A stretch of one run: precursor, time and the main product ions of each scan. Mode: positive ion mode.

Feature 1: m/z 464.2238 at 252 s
mass/charge	int
105.0644	55
169.0703	66
178.0695	69
200.9476	53
278.1997	94
316.0670	55
370.2018	56
372.8079	64
394.9158	58
399.1672	65
450.2102	77
462.2469	58
462.2808	131
464.2187	1000

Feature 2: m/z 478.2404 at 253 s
mass/charge	int
154.0078	109
171.0819	103
210.9264	113
220.1832	103
228.9728	99
262.9610	122
371.7172	96
372.9500	109
387.1623	103
402.1311	96
440.2390	101
440.4569	113
442.2513	109
476.2166	1000

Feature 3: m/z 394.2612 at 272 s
mass/charge	int
138.0917	311
147.1163	286
162.0739	404
249.0585	261
291.0357	329
292.2253	329
317.2016	1000
318.1724	292
335.9958	286
354.1103	279
356.1920	261
359.2249	311
360.2151	261
392.2165	273

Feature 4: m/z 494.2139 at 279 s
mass/charge	int
172.9092	225
270.1130	230
311.1926	203
331.1687	203
404.2376	225
418.7842	203
426.2299	198
435.1725	207
437.1844	212
451.1142	261
460.2748	203
478.2329	1000
479.2330	293
492.2153	329

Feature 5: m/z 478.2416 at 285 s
mass/charge	int
476.2082	1000

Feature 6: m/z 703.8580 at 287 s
mass/charge	int
165.0519	99
424.2228	367
425.2245	117
426.2192	134
432.1957	162
438.1709	262
456.2468	188
458.2168	122
475.2229	1000
475.7237	717
476.2235	824
476.7220	526
477.2222	372
494.1936	123

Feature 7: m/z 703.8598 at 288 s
mass/charge	int
424.2209	281
425.2267	119
426.2184	130
432.1927	115
438.1684	177
475.2237	987
475.7231	687
476.2222	1000
476.7235	522
477.2236	199
477.7228	183
478.2195	86
494.1940	172
496.1953	127

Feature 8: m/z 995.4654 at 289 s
mass/charge	int
432.1973	338
433.1960	100
434.1927	209
438.1704	425
439.1777	124
478.2297	614
479.2339	121
494.1982	535
495.1942	120
496.1936	162
540.2003	1000
541.2045	277
542.1996	327
543.2016	151

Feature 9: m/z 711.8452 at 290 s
mass/charge	int
388.2455	204
424.2243	830
425.2225	190
426.2282	194
456.2491	382
457.2567	196
483.2111	1000
483.7109	700
484.2084	821
484.7137	395
485.2126	302
485.7074	229
510.1751	258
511.1745	314

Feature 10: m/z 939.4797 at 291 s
mass/charge	int
478.1125	771
479.1146	402
480.1104	1000
481.1114	350
482.1133	55

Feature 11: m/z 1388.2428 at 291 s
mass/charge	int
475.1042	1000
476.1036	778
477.1026	209
702.6680	172
703.1685	115
703.6667	215
704.1671	136
704.6668	85
705.1669	42
930.7353	61
931.2288	71
931.7324	79
932.2350	82
932.7300	57

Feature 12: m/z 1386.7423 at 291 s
mass/charge	int
475.1047	1000
476.1035	766
477.1017	180
702.6689	117
703.1691	107
703.6666	154
704.1678	117
704.6672	106
705.1663	49
930.2350	42
930.7396	51
931.2328	76
931.7337	74
932.2350	64

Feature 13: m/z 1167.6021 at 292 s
mass/charge	int
424.1170	810
456.1347	661
457.1351	308
483.0864	733
483.5905	621
484.0862	739
484.5830	369
510.0404	771
512.0378	364
710.6533	416
711.1519	439
711.6517	1000
712.1526	559
712.6523	637

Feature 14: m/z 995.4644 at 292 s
mass/charge	int
432.0876	381
433.0900	177
434.0877	161
438.0588	678
439.0632	203
440.0563	360
478.1084	791
494.0714	592
495.0756	120
496.0698	194
540.0659	1000
541.0681	390
542.0637	431
543.0635	114

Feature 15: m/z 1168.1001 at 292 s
mass/charge	int
424.1140	750
426.1136	529
456.1339	1000
483.0858	998
483.5876	903
484.0853	634
510.0361	863
511.0416	402
512.0386	455
710.6515	448
711.1526	604
711.6501	962
712.1501	485
712.6517	583

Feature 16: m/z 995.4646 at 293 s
mass/charge	int
432.0850	311
433.0926	118
438.0581	537
439.0620	114
441.0599	122
478.1101	451
479.1066	157
494.0706	328
496.0694	127
497.0698	80
540.0650	1000
541.0692	217
542.0627	373
543.0651	96

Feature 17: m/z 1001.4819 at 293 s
mass/charge	int
434.0800	83
438.0567	70
440.0530	81
442.0520	79
478.1093	1000
479.1093	350
480.1048	411
481.1066	111
494.0637	83
496.0698	99
540.0601	93
542.0619	106
543.0659	80
546.0807	104

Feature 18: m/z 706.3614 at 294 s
mass/charge	int
424.1142	326
425.1191	147
432.0856	95
434.0811	91
438.0612	144
475.1010	902
476.1014	1000
477.0998	278
478.1023	93
483.0855	141
494.0709	220
703.6660	131
704.1699	125
704.6614	92

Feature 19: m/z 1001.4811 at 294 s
mass/charge	int
438.0701	46
440.0606	41
441.0498	46
478.1096	1000
479.1102	227
480.1070	321
481.1164	53
482.1142	51
495.0726	49
498.0591	74
540.0627	110
541.0631	62
542.0620	156
546.0770	80

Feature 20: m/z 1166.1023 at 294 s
mass/charge	int
424.1144	629
456.1330	782
476.1009	492
477.1010	568
483.0869	1000
483.5874	558
484.0855	798
484.5849	392
510.0386	745
710.6487	612
711.1536	547
711.6511	920
712.6525	495
713.1481	362

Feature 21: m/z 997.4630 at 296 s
mass/charge	int
431.9774	172
432.9790	87
433.9699	172
437.9504	378
439.9431	145
477.9895	1000
478.9918	117
479.9815	103
493.9434	360
495.9417	159
539.9272	503
540.9271	227
541.9225	179
542.9259	110

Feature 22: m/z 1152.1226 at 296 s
mass/charge	int
456.0190	213
466.9989	166
467.4945	201
467.9969	185
474.9815	1000
475.4847	496
475.9811	448
476.4815	132
493.9463	97
695.9949	93
702.4882	414
702.9908	287
703.4855	111
703.9816	127

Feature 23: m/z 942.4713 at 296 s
mass/charge	int
424.0061	49
426.0038	42
456.0183	43
477.9872	90
478.9911	121
479.9864	854
480.9882	1000
481.9903	274
482.9907	81
483.9635	49
512.9106	28
710.9738	38
711.4701	45
711.9730	36

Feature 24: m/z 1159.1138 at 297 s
mass/charge	int
456.1342	102
475.1042	1000
476.1034	818
477.1018	213
494.0719	60
702.6697	423
703.1714	427
703.6692	702
704.1711	429
704.6707	347
705.1681	203
705.6689	122
931.2285	60
931.7312	65

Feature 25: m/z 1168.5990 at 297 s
mass/charge	int
424.1165	378
456.1349	586
458.1290	364
483.0872	1000
483.5882	344
484.0872	574
484.5876	414
510.0382	729
513.0464	337
710.6501	428
711.1580	458
711.6531	760
712.1522	354
712.6481	707

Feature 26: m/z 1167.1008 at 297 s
mass/charge	int
424.1141	808
426.1133	424
456.1340	781
458.1323	418
483.0873	911
483.5888	464
484.0854	692
484.5862	521
510.0413	794
710.6508	792
711.1512	713
711.6530	1000
712.1526	501
713.1564	431

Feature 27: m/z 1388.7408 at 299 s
mass/charge	int
475.2234	1000
475.7234	556
476.2235	646
476.7231	410
477.2242	145
477.7204	162
702.8405	208
703.3438	107
703.8455	167
704.3476	118
704.8477	88
931.4755	97
931.9665	83
932.9659	79

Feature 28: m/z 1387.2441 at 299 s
mass/charge	int
475.2229	1000
475.7260	635
476.2233	517
476.7226	284
477.2206	254
477.7204	123
494.1967	90
702.8408	134
703.3481	109
704.3434	122
704.3514	105
931.4715	165
932.4766	138
933.4694	101

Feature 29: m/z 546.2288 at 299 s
mass/charge	int
154.0400	60
164.0692	117
307.0912	55
307.1400	56
313.1779	66
363.1906	65
450.4169	53
478.2305	1000
478.3062	66
479.2308	331
480.2323	270
481.2372	87
483.1881	56
497.1742	53

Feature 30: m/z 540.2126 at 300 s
mass/charge	int
280.1619	175
294.1743	113
295.1006	90
342.1470	285
432.1973	249
434.1881	99
438.1701	187
440.1586	143
478.2289	105
494.1987	1000
495.2017	209
496.1926	455
497.1912	98
538.2402	102

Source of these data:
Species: Cyanobacteria
Acquired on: maXis
Preparation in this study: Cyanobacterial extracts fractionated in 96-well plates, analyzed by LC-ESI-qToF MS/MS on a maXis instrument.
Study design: A library of chromatographic fractions from cyanobacteria collections was profiled by LC-MS/MS for molecular networking and natural product discovery. Runs are plate-well fractions plus DMSO and solvent blanks; no treatment comparison is designed.
Method: LC-ESI-qToF MS/MS, maXis
Title: Cyanobacteria
Accession: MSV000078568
